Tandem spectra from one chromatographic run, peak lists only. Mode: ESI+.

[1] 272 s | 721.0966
mass:
268.1779,272.0527,366.1215,366.3641,378.1183,380.2095,382.0987,394.1566,394.3139,395.1740,396.2090,412.0515,412.1985,412.4662,413.1907,413.4611,414.0928,414.2690,574.2349,574.4440,575.2794,575.4283,576.2210,576.4512,576.9595,577.2433,616.1470,657.1422,674.2407,675.0841,690.2630,704.3349,704.5277,705.2808,705.4809
I:
2,5,2,3,2,2,2,5,3,4,4,27,9,3,6,8,10,6,100,12,25,7,81,5,3,19,6,7,3,4,4,60,14,30,21

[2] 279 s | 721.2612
mass:
380.0796,396.1419,398.2018,412.1107,414.1936,415.0993,442.1279,574.1270,575.2842,576.2553,576.4357,577.2685,577.4331,704.1092,704.4048
I:
4,5,2,3,27,5,3,2,3,100,10,29,6,3,5

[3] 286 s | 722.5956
mass:
250.9903,369.1776,378.1396,379.0569,379.2478,381.0536,394.2118,396.1006,397.0618,397.4275,398.1136,399.1466,412.9911,414.1548,415.0532,540.3350,558.1874,575.3114,576.2157,576.4253,576.6862,577.0560,577.3726,578.2567,661.3344,678.3651,704.3953,705.3863,706.5384
I:
3,2,76,11,4,7,3,37,16,8,10,12,9,10,5,4,7,7,61,15,5,13,23,11,8,4,100,32,10

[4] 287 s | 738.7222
mass:
218.0843,328.0533,355.1658,368.1784,377.9908,380.2967,381.1927,382.1507,396.0148,396.4024,398.2716,412.0657,414.0004,414.2276,415.0898,430.1409,488.0534,558.2922,559.1154,592.2406,636.3350,666.2405,667.9590,671.0455,678.1159,692.3855,693.1172,693.3979,706.1173,706.3179,706.6191,709.0844,720.3058,720.5031,721.3946,722.3984
I:
14,22,23,29,14,24,15,76,10,9,9,18,10,31,19,43,17,10,9,18,11,13,21,9,16,69,29,26,12,26,16,18,100,40,48,17

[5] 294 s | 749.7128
mass:
227.0214,280.9593,286.2366,396.0515,423.9323,441.2090,441.5202,558.1451,580.8955,584.2419,603.1449,603.4275,604.0848,604.3569,604.5605,605.2960,691.8040,699.2719,703.3324,704.1113,704.3506,705.5522,722.4907,731.2679,732.3969
I:
30,17,5,12,59,17,29,8,9,30,65,100,9,7,33,31,15,17,11,6,83,15,36,6,39

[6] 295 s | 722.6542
mass:
269.0531,323.9283,338.9907,367.1471,378.0689,380.0585,395.9342,398.0811,398.2173,398.9717,400.1248,414.0876,444.1159,540.1468,558.2411,560.2688,561.2593,561.4518,576.2505,576.4228,577.3226,578.4592,640.3588,648.3972,677.0850,683.1481,704.4244,705.2342
I:
4,2,3,7,3,12,2,62,6,6,16,7,6,3,3,100,43,4,11,7,8,5,4,5,3,2,29,12

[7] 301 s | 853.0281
mass:
380.1961,381.2075,398.1794,399.1925,400.1515,706.4364,706.6332,707.3799,707.5569,708.3842,708.6205,709.4828
I:
5,2,29,13,2,100,11,81,17,26,5,2

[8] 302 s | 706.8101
mass:
380.1656,381.1641,398.1781,399.1577,400.1274,560.3142,560.4987,561.2749,561.4756,562.2917
I:
4,3,39,11,2,100,20,46,4,7

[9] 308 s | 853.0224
mass:
380.1720,381.1357,398.1667,399.2173,400.2043,706.4061,706.6224,707.4153,707.6613,708.4161,850.6035
I:
2,3,32,20,2,100,17,76,6,30,2

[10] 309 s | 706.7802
mass:
380.0930,398.1680,399.0846,399.9806,560.2624,560.5845,561.2496,561.4094,562.3560
I:
4,40,9,2,100,6,38,6,8

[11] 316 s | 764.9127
mass:
253.1154,271.9891,331.8333,366.1786,367.2406,380.1516,381.3030,398.1485,399.1100,476.9492,513.4286,560.2480,561.1191,561.3511,618.2750,619.4280,680.8967,690.3653,691.4589,704.3530,704.5548,705.5594,706.4504,708.6150,723.2408,733.3036,746.3658
I:
4,3,3,12,4,42,4,100,15,2,5,81,15,5,12,4,4,4,5,52,9,22,8,2,4,3,6

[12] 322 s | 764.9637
mass:
380.0604,380.2166,381.1466,398.1469,399.0838,530.0217,533.1764,651.4910,656.0202,686.9281,693.3341,702.3670,704.3260,704.4792,705.2368,707.4279,718.3411,727.0795,730.2678,731.0200,734.9279,736.0522,747.2407,747.4399
I:
50,36,27,33,26,100,11,16,12,20,31,27,45,3,4,78,96,5,5,17,33,10,49,42

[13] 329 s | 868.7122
mass:
382.1726,397.2091,398.1256,414.0842,469.1154,506.0845,554.9009,644.4283,653.4596,672.3657,683.8368,687.3978,702.2414,704.3969,707.3586,708.5237,722.3810,723.4491,780.3968,780.6261,808.5533,822.1164,829.2406,832.3329,836.4730,837.1562,837.5082,838.3618,848.9282,849.5212,850.5110,851.5058,851.8387,852.3243,852.8330,853.2100
I:
13,4,4,7,9,13,9,8,12,5,7,6,8,13,21,6,24,9,9,5,5,11,13,6,87,6,30,12,5,5,100,69,5,14,5,6

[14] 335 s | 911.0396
mass:
380.1930,398.1814,399.1470,603.3031,748.4673,748.6075,749.4506,749.8041,750.4515,751.4862,764.4557,764.6968,765.4561,765.7094,766.4550,767.5482,850.5060,851.4436,851.6525,852.4008,852.6042
I:
6,40,9,5,100,8,86,4,29,6,88,11,65,7,23,5,39,27,7,9,5

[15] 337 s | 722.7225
mass:
203.8956,250.8966,271.0827,349.9908,542.2081,558.0537,576.1469,601.1148,648.5224,675.9588,676.3607,677.1150,677.4005,679.3953,690.3124,690.3954,691.3970,693.5489,703.4276,704.0515,704.3265,704.5817,704.7217,705.3242,706.5542
I:
5,13,4,24,3,12,7,4,14,9,11,7,7,4,27,6,8,10,24,5,100,25,5,17,10

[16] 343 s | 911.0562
mass:
398.1542,399.2126,553.7090,602.3340,604.4598,675.4594,676.9333,688.4408,689.3348,703.0891,724.4984,738.9632,748.3598,749.3639,749.5217,749.7966,750.4117,764.4006,765.4120,766.5645,767.3969,772.7408,829.4592,850.4819,850.6769,851.2747,851.5184,852.3043,852.5422,853.5217,863.0843,863.8654,869.1472,879.4600,892.3347,909.4597
I:
34,17,4,10,9,8,12,20,8,8,8,8,77,37,22,4,20,100,24,6,13,10,26,18,13,20,28,11,7,4,20,9,13,11,13,3

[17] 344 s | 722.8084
mass:
336.9892,396.8657,440.9593,542.0734,578.2719,617.6888,689.3659,690.2095,690.4016,692.3967,700.9897,704.2595,705.2973,705.6472
I:
11,32,24,23,21,27,38,27,37,9,11,100,4,39

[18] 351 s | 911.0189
mass:
377.9595,380.1469,398.2133,566.9607,628.9915,677.1782,748.3769,749.4305,750.2715,750.5515,751.4885,764.4160,764.7192,765.4103,765.7404,766.3792,766.5924,824.0889,850.3988,851.3716,851.5302,863.1768,868.4918,879.4591,885.1471
I:
9,8,9,6,4,11,35,66,5,26,3,75,9,100,25,27,21,8,19,10,6,4,15,11,4

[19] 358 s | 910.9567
mass:
380.1416,398.1389,398.3581,399.0560,399.2292,400.2085,599.2713,620.8652,630.3664,727.9600,748.3672,749.4055,750.3966,751.4641,764.4920,766.2978,767.6462,815.4256,820.4991,829.1577,829.8666,836.9286,851.4584,856.4888,865.1140,865.9575,867.1797,875.1539,891.0212,901.3657
I:
5,71,83,26,9,13,18,12,19,18,67,20,22,46,51,5,18,7,9,11,41,63,8,8,8,12,4,13,14,100

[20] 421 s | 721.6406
mass:
201.9593,209.0849,218.8966,230.9906,235.1154,246.8727,260.9904,267.9595,268.9908,279.0220,366.9593,376.9123,377.1976,395.1096,395.2786,412.1155,413.1202,417.1155,421.1156,488.7404,558.0630,572.1471,576.1481,641.1168,676.4595,684.1807,685.1450,685.4468,686.3621,691.5845,702.3050,703.3297,703.4669,704.2435,704.4365,705.2732
I:
12,9,5,7,4,11,4,7,6,6,4,17,10,14,6,3,15,6,9,8,5,6,5,6,3,10,7,13,8,5,8,100,11,18,46,5

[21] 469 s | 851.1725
mass:
436.9756,437.1579,437.9507
I:
100,16,21

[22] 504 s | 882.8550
mass:
483.0304,582.2666,586.1470,598.3340,638.3506,639.2613,647.3032,650.3039,664.2404,666.5216,670.5247,682.0862,684.2604,685.2092,704.1453,737.3599,738.3406,741.3654,751.2717,765.2144,765.5179,766.3978,783.3409,783.8035,784.1046,784.3460,785.4801,818.0539,820.1467,821.1794,836.3038,854.4456,863.1502,864.4526,865.3549,866.5844
I:
4,10,5,4,5,5,5,4,4,6,7,6,12,15,4,37,7,4,8,5,5,4,100,7,6,42,10,8,7,5,4,8,8,36,5,7

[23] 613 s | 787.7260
mass:
415.1854,430.9298,442.8973,500.3996,501.1320,528.2480,529.4624,530.2279,533.9906,549.0261,550.0253,550.2378,585.3091,586.3572,614.4115,624.1782,625.3029,631.1955,669.0229,670.3570,697.3045,698.2775,704.4330,705.8206,708.3489,716.4700,728.8129,734.8934,740.3359,742.3336,757.7090,758.2963,759.2245,760.3247,767.8912,768.3063
I:
30,22,20,23,46,27,33,34,34,100,56,25,49,22,23,23,28,37,25,29,22,22,27,41,38,33,27,21,45,37,22,32,20,51,30,40

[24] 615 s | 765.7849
mass:
310.8967,367.0232,377.0709,392.0529,394.3660,413.1155,432.1472,490.9616,508.1783,525.0530,590.1780,595.1472,596.8351,599.2092,616.2407,618.1636,640.4912,675.8433,676.3215,676.6611,677.3862,678.2687,684.3245,685.3472,686.6179,687.3347,719.3752,723.7402,724.3275,724.6499,728.2408,729.4532,740.8616,746.2767,746.7116,750.1489
I:
8,5,5,4,7,6,7,4,4,5,5,4,4,4,5,4,7,4,100,4,46,4,10,8,6,5,6,5,5,6,4,5,5,14,4,7

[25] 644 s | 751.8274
mass:
295.2405,305.9902,320.1469,329.9270,377.1469,384.9575,415.3637,445.1170,490.7909,496.2721,500.3020,514.4225,525.5482,530.4281,535.4586,569.2570,570.1713,571.4644,572.3966,605.8781,615.6763,632.4592,633.3024,639.2699,645.4032,662.3970,669.1780,669.8975,677.1471,679.4285,688.2407,691.3178,698.4590,702.4276,719.4597,740.6136
I:
7,9,31,5,29,5,5,10,10,18,8,3,3,7,9,100,68,13,13,4,6,20,8,5,11,15,13,32,14,15,28,4,19,12,21,6

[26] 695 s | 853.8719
mass:
293.8965,310.9294,332.9595,369.0531,397.1159,424.9646,493.9904,543.2726,554.1401,577.4906,579.3663,598.3656,599.3964,603.2102,603.4349,604.4282,621.1154,624.3661,656.0217,656.6155,708.2411,715.3969,733.4591,735.0843,741.4617,755.9278,757.6480,769.6756,781.6469,807.0776,819.4967,833.9590,834.2178,834.6475,835.3065,837.4561
I:
21,20,32,36,49,45,25,19,86,28,28,44,69,24,21,100,50,24,54,45,19,38,26,39,23,19,46,20,31,79,29,44,29,27,41,39

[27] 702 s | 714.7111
mass:
313.1896,366.0236,433.1014,623.2496,640.3503,641.3238,642.3285,694.5115,695.4370,696.3466,696.5848,696.9973,697.3724
I:
3,3,13,3,45,26,2,5,7,100,15,8,37

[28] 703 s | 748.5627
mass:
271.8555,343.8973,353.0605,388.9643,433.9665,436.9305,442.9860,450.9894,460.9592,462.0498,463.0252,491.2027,492.1347,510.0421,511.0298,512.0108,514.1782,516.3322,582.2490,591.3681,592.2106,592.5293,600.2500,606.3036,672.3608,673.0852,674.3261,674.5651,675.3069,676.6712,677.8157,700.3537,701.3248,703.2857,730.6191,731.4619
I:
3,3,7,4,3,3,3,3,3,8,6,2,3,100,42,6,3,3,3,20,3,7,3,3,4,4,3,3,4,4,4,10,8,3,3,3

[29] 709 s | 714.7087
mass:
279.1467,290.9595,313.1114,378.0013,383.9994,401.4598,403.1168,433.1129,434.1073,458.4498,476.0846,477.1154,493.1474,516.3344,519.9905,525.3031,553.3346,557.2092,631.0228,634.2427,639.3342,640.2731,640.6721,641.4306,642.3224,658.1786,669.6074,679.3635,691.9304,695.4344,695.8204,696.3831,697.0432,697.3569,698.0325,713.1797
I:
3,3,5,4,8,3,3,33,20,3,4,3,5,4,5,3,3,2,5,4,2,43,7,15,7,3,3,3,4,8,12,100,8,23,4,3

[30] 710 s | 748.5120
mass:
213.0843,260.1156,261.1158,320.1154,326.0530,337.0219,353.1468,365.9907,407.9902,419.0845,434.0531,440.0841,448.9686,453.1231,462.0535,475.1501,477.3657,482.2408,491.0479,509.3654,510.0655,511.1189,514.2725,516.3566,527.3030,577.3208,593.4286,608.6783,659.3040,670.5459,674.3806,676.2415,724.5229,730.2761,731.6152,732.5466
I:
13,25,16,10,11,16,22,18,14,23,19,10,11,41,9,33,12,12,9,11,100,26,15,62,12,18,13,15,13,11,19,9,16,17,11,43

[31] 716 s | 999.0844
mass:
514.1365,560.2667,574.3271,619.4724,631.3052,646.3656,715.4643,724.5045,730.3633,744.5226,769.4231,800.4836,801.5785,815.5536,856.4360,857.5767,858.5148,859.5911,884.5459,884.7305,885.5296,886.4202,899.5339,913.6597,914.6992,915.6989,954.7390,955.7250,961.5538,970.7087,971.0811,971.7035,972.7695,973.7615,980.6368,981.7020
I:
3,3,4,3,3,3,3,5,3,6,3,4,5,4,3,9,4,3,8,3,6,3,3,12,7,5,5,4,3,100,4,91,23,7,7,6

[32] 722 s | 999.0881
mass:
436.2416,619.2405,672.7095,676.5662,744.2144,744.5340,745.5258,774.4787,800.4334,800.7045,801.5851,802.5703,803.4812,843.7392,857.6309,858.6334,884.6553,885.6448,886.5676,899.5035,913.6392,914.5817,915.7194,917.2683,954.7719,955.7934,956.8395,969.8352,970.7011,971.6843,972.7317,973.6304,979.4736,980.5867,981.4945,982.6011
I:
3,2,2,3,2,3,2,3,4,4,8,4,4,2,11,9,2,12,6,3,8,3,3,3,2,3,2,2,100,73,23,3,2,4,2,2

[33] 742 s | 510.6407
mass:
176.9884,218.0694,234.0206,235.0226,246.0455,259.1500,260.0702,272.0825,274.1264,275.1024,276.1238,286.0353,304.0692,305.0980,452.3606,462.1451,480.2768,481.2448,482.2170,482.3693,492.1733
I:
2,2,6,2,3,4,3,2,15,4,11,3,23,5,3,2,100,31,7,3,3

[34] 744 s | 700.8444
mass:
243.1470,260.8969,282.1223,283.0944,311.0531,312.0535,323.9311,344.7722,352.9596,356.7220,358.1471,437.0531,464.1783,466.1689,480.2118,481.1366,533.0854,598.1466,617.3029,618.3360,627.6420,646.5266,653.4983,656.1467,663.9597,664.4721,664.8240,665.4891,665.7434,666.6135,681.3802,681.6890,682.6253,683.1796,683.5649,684.5540
I:
3,3,5,4,6,3,4,3,5,4,3,3,4,3,13,9,4,3,5,3,4,15,9,3,6,13,4,9,4,4,8,4,100,5,38,20

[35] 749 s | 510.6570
mass:
161.0473,176.9679,234.0972,259.1603,260.0701,274.1166,276.0494,304.0807,305.0741,452.2134,462.2654,480.2527,481.2234,482.2893,492.2115
I:
2,3,8,6,3,18,4,17,4,3,3,100,34,8,4

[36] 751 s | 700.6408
mass:
336.9594,341.2218,405.0854,410.0843,454.2094,459.2110,470.0532,480.1301,481.1081,483.1781,503.1399,510.2225,528.2117,536.2410,570.1149,600.2101,607.2098,616.9896,620.1218,626.3032,633.5295,634.6993,647.4607,664.6124,665.5611,681.4039,681.6232,682.5361,682.7363,683.5881,684.5499
I:
3,3,3,3,3,6,3,5,5,4,7,3,3,2,3,2,4,2,2,3,4,3,2,19,6,5,11,100,62,63,5

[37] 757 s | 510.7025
mass:
177.0941,188.9885,234.0320,246.0302,259.1252,274.0724,275.0850,276.2117,277.1818,286.1556,287.0838,304.1225,305.0607,452.2466,462.1490,480.2655,481.2355,482.2393
I:
3,3,4,3,5,16,6,6,3,4,3,28,4,4,2,100,33,9

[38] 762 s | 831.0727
mass:
450.1017,456.1258,472.1407,473.0993,474.1393,475.1534,476.1122,490.1152,786.6042,815.3599
I:
11,3,100,28,74,16,5,11,2,2

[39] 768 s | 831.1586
mass:
450.1469,451.1469,452.1663,456.1513,472.1512,473.1485,474.1191,475.1220,476.0925,490.1173,491.1192
I:
18,7,2,4,73,27,100,36,2,8,2

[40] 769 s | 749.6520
mass:
292.0844,323.6781,341.0931,341.2866,365.1177,407.1084,411.9279,435.1769,468.0218,481.1781,492.2666,493.2458,495.0846,508.0704,515.3432,516.3456,517.2917,518.1459,529.1465,546.2720,568.7253,583.3378,632.3973,690.4282,703.4133,707.2410,709.1380,714.2814,715.4371,730.1470,730.4690,730.6445,731.2881,732.1785,732.4860,733.3440
I:
8,10,14,9,15,17,8,21,8,8,14,18,16,8,18,100,46,8,9,14,25,12,10,22,11,12,11,9,14,11,23,12,40,10,22,32

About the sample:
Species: Fungi
Mass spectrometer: amaZon X
Preparation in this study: Crude extracts of fungal strains in pure culture analysed by UPLC-ESI-MS/MS on an amaZon X ion trap.
Setting: root endosphere isolate
Material: crude extract of pure fungal culture
Method: UPLC-ESI-MS/MS, amaZon X
Dataset: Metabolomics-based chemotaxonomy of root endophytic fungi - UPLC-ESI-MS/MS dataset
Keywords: Endophytes, Fungi
